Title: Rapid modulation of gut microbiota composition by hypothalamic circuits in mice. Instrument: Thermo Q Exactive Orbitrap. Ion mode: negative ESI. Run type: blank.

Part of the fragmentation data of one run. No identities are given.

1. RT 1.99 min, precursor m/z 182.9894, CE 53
68.996 999
112.987 238

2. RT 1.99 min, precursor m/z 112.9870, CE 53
68.996 999
112.987 40

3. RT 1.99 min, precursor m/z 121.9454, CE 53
61.988 999
91.992 49
115.866 34
116.964 35

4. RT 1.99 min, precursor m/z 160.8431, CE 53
50.778 218
52.124 229
53.345 232
55.521 265
60.419 219
60.795 205
84.021 208
91.991 299
117.819 294
160.844 999

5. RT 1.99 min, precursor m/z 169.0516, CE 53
52.042 502
83.014 775
85.030 999
100.034 617
169.051 849

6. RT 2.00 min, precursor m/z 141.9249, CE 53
56.436 232
56.741 179
60.792 223
66.169 259
71.591 201
91.993 579
99.927 999
104.795 223
109.935 552
111.458 227
115.170 221

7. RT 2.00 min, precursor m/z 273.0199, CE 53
55.945 232
59.046 233
68.996 999
89.025 261
91.989 571
91.994 362
138.950 258

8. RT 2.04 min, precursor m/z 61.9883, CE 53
61.988 999

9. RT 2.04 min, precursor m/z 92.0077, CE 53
53.568 830
86.743 999

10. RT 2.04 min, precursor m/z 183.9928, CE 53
68.996 999
69.999 440
87.005 36
91.993 79
112.987 127
113.990 205
136.121 35

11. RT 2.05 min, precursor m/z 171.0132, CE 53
59.887 38
79.958 999
91.992 55
100.944 38
107.052 168
126.942 45
171.013 414

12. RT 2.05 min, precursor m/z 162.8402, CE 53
61.988 999
91.991 96
138.817 52
158.103 58
162.841 168

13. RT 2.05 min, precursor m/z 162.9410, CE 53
61.988 999
91.991 51
99.060 48

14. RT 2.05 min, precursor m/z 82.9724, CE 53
74.641 999

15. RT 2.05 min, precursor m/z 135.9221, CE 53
61.988 999
91.991 169

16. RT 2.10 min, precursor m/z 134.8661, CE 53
65.015 193
66.009 96
77.933 73
81.874 66
92.026 341
99.927 295
134.867 999

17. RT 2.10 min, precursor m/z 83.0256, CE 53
83.026 999

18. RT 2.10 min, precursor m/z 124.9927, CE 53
61.988 999
77.069 53
79.958 314
96.961 936
110.134 62
124.993 115

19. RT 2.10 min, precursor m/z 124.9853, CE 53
61.988 999
79.958 182
91.992 100
96.961 915

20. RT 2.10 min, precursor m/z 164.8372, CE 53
53.430 452
53.717 615
55.511 486
61.988 855
142.742 708
164.838 999

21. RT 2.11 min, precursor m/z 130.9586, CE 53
50.896 443
78.040 611
91.989 731
91.993 999
101.116 733

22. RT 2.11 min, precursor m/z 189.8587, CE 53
56.914 226
61.989 999
89.898 239
91.993 473
143.868 328
170.879 234

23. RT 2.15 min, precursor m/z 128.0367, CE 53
75.196 110
83.783 109
90.876 127
128.037 999

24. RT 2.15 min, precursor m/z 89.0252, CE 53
51.382 62
54.175 61
60.311 61
61.216 63
63.336 74
65.659 62
74.840 71
89.025 999

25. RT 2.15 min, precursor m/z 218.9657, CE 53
61.157 140
68.996 999
112.987 180
196.304 153

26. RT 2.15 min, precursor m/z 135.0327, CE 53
65.015 442
66.010 235
91.991 268
92.026 999
99.927 532
135.033 704

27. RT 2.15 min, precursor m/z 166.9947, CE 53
68.996 999
73.973 217
91.989 235
91.994 233
157.862 204

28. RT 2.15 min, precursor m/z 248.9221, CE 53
61.988 348
91.993 683
99.927 999
155.061 436
215.086 482

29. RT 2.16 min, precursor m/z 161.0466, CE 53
54.973 274
57.035 999
59.931 273
91.989 469
119.024 395

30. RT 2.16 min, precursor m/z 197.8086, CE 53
54.227 483
61.988 507
68.234 454
105.464 582
160.843 678
162.840 999

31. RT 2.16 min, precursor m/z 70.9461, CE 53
58.282 768
60.716 999

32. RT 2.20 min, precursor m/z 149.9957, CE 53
87.035 303
91.992 353
106.006 839
149.996 999

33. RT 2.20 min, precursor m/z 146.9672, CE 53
61.988 999

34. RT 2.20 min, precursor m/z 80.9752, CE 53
61.812 941
68.862 939
70.098 999
72.738 937

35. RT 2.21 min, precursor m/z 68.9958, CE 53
53.985 999

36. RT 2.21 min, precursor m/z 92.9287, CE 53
53.955 174
65.015 745
71.053 173
92.929 999

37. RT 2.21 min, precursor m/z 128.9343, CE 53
50.120 118
51.107 134
57.168 111
67.228 118
71.383 152
80.398 145
84.944 999
98.506 144
99.169 156
119.623 154

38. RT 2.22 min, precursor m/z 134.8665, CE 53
65.014 93
79.065 74
92.026 394
94.872 101
96.883 81
99.927 248
134.867 999

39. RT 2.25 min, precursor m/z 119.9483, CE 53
61.988 999

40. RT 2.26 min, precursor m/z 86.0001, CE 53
50.754 51
83.949 64
86.000 999

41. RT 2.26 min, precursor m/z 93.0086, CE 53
64.007 337
65.015 851
65.999 269
93.010 999

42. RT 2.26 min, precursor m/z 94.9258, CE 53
52.256 310
53.867 303
62.468 315
79.451 360
86.313 319
91.991 460
94.926 999

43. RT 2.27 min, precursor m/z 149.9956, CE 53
61.470 534
81.178 522
85.670 531
91.989 705
92.928 999
95.436 547
111.271 544
146.733 579

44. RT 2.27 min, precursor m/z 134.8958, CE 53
65.015 340
66.010 194
92.026 820
99.927 640
117.956 224
134.896 999

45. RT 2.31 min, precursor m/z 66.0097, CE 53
52.900 18
54.498 14
63.154 15
66.010 999

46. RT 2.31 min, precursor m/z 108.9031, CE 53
53.569 536
61.121 504
77.888 581
81.321 565
91.992 999

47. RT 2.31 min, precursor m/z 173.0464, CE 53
51.987 371
57.035 999
59.014 565
87.906 615
91.993 988

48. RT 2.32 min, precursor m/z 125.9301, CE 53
52.933 439
81.008 512
109.932 565
125.931 999

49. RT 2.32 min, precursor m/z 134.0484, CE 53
57.028 519
91.925 601
91.991 522
134.049 999

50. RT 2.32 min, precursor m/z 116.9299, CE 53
60.943 84
73.030 601
91.989 218
91.995 91
96.120 104
99.927 999
116.930 515

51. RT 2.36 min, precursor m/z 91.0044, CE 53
58.669 940
63.164 999
